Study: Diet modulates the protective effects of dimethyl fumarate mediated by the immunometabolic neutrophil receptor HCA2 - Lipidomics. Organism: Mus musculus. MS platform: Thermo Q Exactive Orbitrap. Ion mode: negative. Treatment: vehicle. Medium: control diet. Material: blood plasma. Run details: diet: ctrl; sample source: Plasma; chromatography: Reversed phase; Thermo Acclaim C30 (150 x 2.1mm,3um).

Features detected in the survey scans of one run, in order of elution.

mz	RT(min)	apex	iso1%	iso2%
979.6387	14.57	4.6e5	61	17
1047.6264	14.57	3.6e5	58	17
766.5424	14.57	3.5e5	48	-
984.7101	14.57	3.4e5	68	-
1115.6134	14.57	2.8e5	64	21
784.4458	14.57	2.1e5	-	-
914.6582	14.57	1.9e5	-	-
836.6420	14.57	1.8e5	50	-
1470.9078	14.57	1.8e5	65	31
1508.9241	14.57	1.0e5	96	44
1052.6978	14.57	9.7e4	-	-
753.5917	14.57	7.3e4	-	-
864.5379	14.57	7.2e4	-	-
839.6417	14.57	6.8e4	-	-
1037.6004	14.57	4.8e4	-	-
969.6113	14.57	4.3e4	-	-
901.6218	14.57	4.0e4	-	-
899.5888	14.57	3.2e4	-	-
774.4170	14.62	2.0e5	-	-
882.5872	14.62	1.9e5	-	-
796.5509	14.62	1.8e5	43	-
498.7853	14.62	1.3e5	-	-
512.8007	14.62	1.3e5	-	-
352.8542	14.62	8.0e4	-	-
483.7980	14.62	7.9e4	-	-
656.5131	14.62	7.6e4	-	-
932.5256	14.62	7.2e4	-	-
862.5991	14.62	6.0e4	-	-
1000.5178	14.62	5.1e4	-	-
1068.5071	14.62	4.2e4	-	-
898.6555	14.62	4.0e4	-	-
1136.4969	14.62	3.2e4	-	-
940.5696	14.67	5.8e5	61	16
1008.5573	14.67	4.8e5	57	-
894.6612	14.67	4.6e5	53	14
1076.5447	14.67	3.2e5	56	-
800.4328	14.67	2.5e5	-	-
1144.5324	14.67	2.3e5	59	-
810.4606	14.67	2.0e5	58	-
1016.7285	14.67	1.6e5	57	-
886.6185	14.67	9.3e4	-	-
1213.5241	14.67	9.3e4	-	-
824.4726	14.67	8.1e4	-	-
758.6078	14.67	7.8e4	58	-
366.8700	14.67	5.1e4	-	-
665.5062	14.67	4.2e4	-	-
1030.6335	14.67	3.9e4	-	-
875.6029	14.67	3.1e4	-	-
914.5532	14.76	4.2e5	-	-
1266.6028	14.76	2.8e5	-	-
1334.5917	14.76	2.1e5	-	-
1211.6296	14.76	1.7e5	-	-
1402.5771	14.76	9.6e4	-	-
2686.9700	14.81	5.7e5	119	108
842.6293	14.81	4.7e5	-	-
1063.6451	14.81	4.4e5	-	-
824.6630	14.81	4.3e5	56	-
2010.2850	14.81	4.1e5	-	-
1593.2587	14.81	3.7e5	-	-
704.5612	14.81	3.6e5	-	-
2012.2896	14.81	3.5e5	-	-
1131.6310	14.81	2.9e5	-	-
2690.9704	14.81	2.4e5	-	-
936.6297	14.81	2.4e5	58	-
667.5154	14.81	2.4e5	-	-
872.6391	14.81	2.1e5	53	-
808.6193	14.81	1.8e5	-	-
1055.6217	14.81	1.8e5	-	-
1823.3215	14.81	1.8e5	112	-
1820.3327	14.81	1.7e5	-	-
1037.6778	14.81	1.5e5	-	-
1657.3352	14.81	1.5e5	51	-
2822.9336	14.81	1.5e5	-	-
1868.2927	14.81	1.2e5	-	-
1078.6242	14.81	1.2e5	-	-
1865.2904	14.81	1.2e5	-	-
1187.5836	14.81	1.2e5	-	-
901.7029	14.86	6.8e5	56	19
1003.6048	14.86	6.2e5	52	27
915.6341	14.86	6.1e5	54	35
1204.2807	14.86	4.5e5	103	-
1007.6644	14.86	3.9e5	70	-
742.5395	14.86	3.8e5	-	-
2754.9560	14.86	3.0e5	172	106
920.6760	14.86	3.0e5	60	-
942.6539	14.86	2.7e5	62	-
696.6151	14.86	2.7e5	-	-
987.6329	14.86	2.6e5	-	-
798.5976	14.86	2.1e5	-	-
1156.6699	14.86	2.1e5	80	-
2180.1646	14.86	2.0e5	-	-
969.6882	14.86	2.0e5	-	-
1798.2985	14.86	1.9e5	-	-
1755.3281	14.86	1.7e5	-	-
1002.6035	14.86	1.7e5	-	-
1953.2550	14.86	1.6e5	83	-
1730.3145	14.86	1.6e5	-	-
1105.8540	14.86	1.5e5	-	-
1884.2734	14.86	1.4e5	-	-
941.6379	14.86	1.3e5	-	-
838.6359	14.86	1.3e5	-	-
1802.3161	14.86	1.2e5	-	-
1275.5536	14.86	1.1e5	-	-
865.6424	14.86	1.1e5	-	-
1070.5895	14.86	1.1e5	-	-
459.3275	14.86	9.9e4	-	-
1645.6199	14.91	6.9e5	-	-
794.6505	14.91	5.5e5	-	-
361.1632	14.91	4.6e5	26	-
1610.6186	14.91	4.0e5	197	-
650.6097	14.91	3.5e5	-	-
1238.2753	14.91	3.4e5	155	-
293.1756	14.91	3.1e5	-	-
1618.8765	14.91	3.1e5	93	-
788.6189	14.91	2.4e5	41	-
1071.5916	14.91	2.3e5	64	-
2363.5556	14.91	2.2e5	156	-
960.7041	14.91	2.1e5	-	-
1017.6197	14.91	2.0e5	-	-
1207.5680	14.91	1.2e5	-	-
664.5900	14.97	5.0e5	-	-
1075.6550	14.97	2.9e5	62	-
983.6195	14.97	2.8e5	-	-
798.5658	14.97	2.8e5	-	-
1139.5792	14.97	2.1e5	76	-
1051.6085	14.97	2.1e5	-	-
1143.6407	14.97	2.0e5	66	-
1010.6385	14.97	2.0e5	-	-
1119.5936	14.97	1.8e5	93	57
1146.6142	14.97	1.1e5	-	-
1265.5989	15.03	4.3e5	-	-
774.5464	15.03	3.1e5	-	-
992.7134	15.03	2.7e5	83	-
624.5944	15.03	2.3e5	-	-
670.5994	15.03	1.7e5	-	-
1712.3235	15.07	5.6e5	119	-
1780.3119	15.07	5.2e5	105	49
592.5679	15.07	4.0e5	42	-
1848.2965	15.07	3.9e5	97	-
902.6113	15.07	3.2e5	54	-
1279.8261	15.07	2.9e5	65	-
1916.2827	15.07	2.8e5	91	64
774.6030	15.07	2.6e5	53	-
928.6274	15.07	2.2e5	63	-
802.5627	15.07	1.8e5	43	-
970.5991	15.07	1.7e5	-	-
840.6132	15.07	1.7e5	64	-
1984.2715	15.07	1.6e5	113	84
831.7276	15.07	1.2e5	-	-
1188.5865	15.07	1.2e5	52	-
2052.2589	15.07	1.2e5	-	-
682.6008	15.07	1.2e5	-	-
1716.2919	15.07	1.0e5	-	-
2120.2387	15.07	9.9e4	-	-
686.4255	15.07	6.9e4	-	-
1686.3082	15.12	6.6e5	106	64
1754.2945	15.12	4.5e5	121	92
1822.2812	15.12	3.9e5	100	65
913.6695	15.12	3.8e5	44	-
821.6329	15.12	3.7e5	54	49
822.5657	15.12	3.7e5	-	-
863.6866	15.12	3.5e5	65	-
889.6202	15.12	2.9e5	-	-
769.6238	15.12	2.7e5	-	-
864.6144	15.12	2.4e5	51	-
1890.2668	15.12	2.4e5	129	72
1049.6402	15.12	2.3e5	55	-
1958.2457	15.12	2.1e5	136	78
875.6890	15.12	2.0e5	-	-
984.6260	15.12	2.0e5	-	-
981.6538	15.12	2.0e5	63	-
846.6816	15.12	1.9e5	-	-
1052.6119	15.12	1.7e5	72	-
890.5528	15.12	1.4e5	-	-
2026.2380	15.12	1.3e5	143	77
1253.6036	15.12	1.3e5	55	-
891.6189	15.12	1.1e5	-	-
680.6199	15.12	1.1e5	-	-
1079.6446	15.12	9.6e4	-	-
1011.6601	15.12	9.5e4	-	-
1147.6274	15.12	6.1e4	-	-
344.9984	15.12	6.0e4	-	-
876.6814	15.17	5.7e5	59	-
916.5681	15.17	4.8e5	66	23
1239.5843	15.17	4.8e5	59	19
984.5551	15.17	3.9e5	53	21
1567.2534	15.17	2.7e5	113	-
957.6060	15.17	2.2e5	51	60
977.5920	15.17	2.1e5	58	-
1025.5917	15.17	2.0e5	-	-
1375.5598	15.17	1.9e5	57	30
1117.6293	15.17	1.5e5	76	-
1045.5769	15.17	1.5e5	-	-
1093.5819	15.17	1.4e5	63	-
1181.5539	15.17	1.3e5	-	-
1185.6154	15.17	1.3e5	-	-
800.6189	15.17	1.2e5	-	-
2095.2293	15.17	1.2e5	-	-
1703.2188	15.17	1.1e5	-	-
999.5699	15.17	9.6e4	-	-
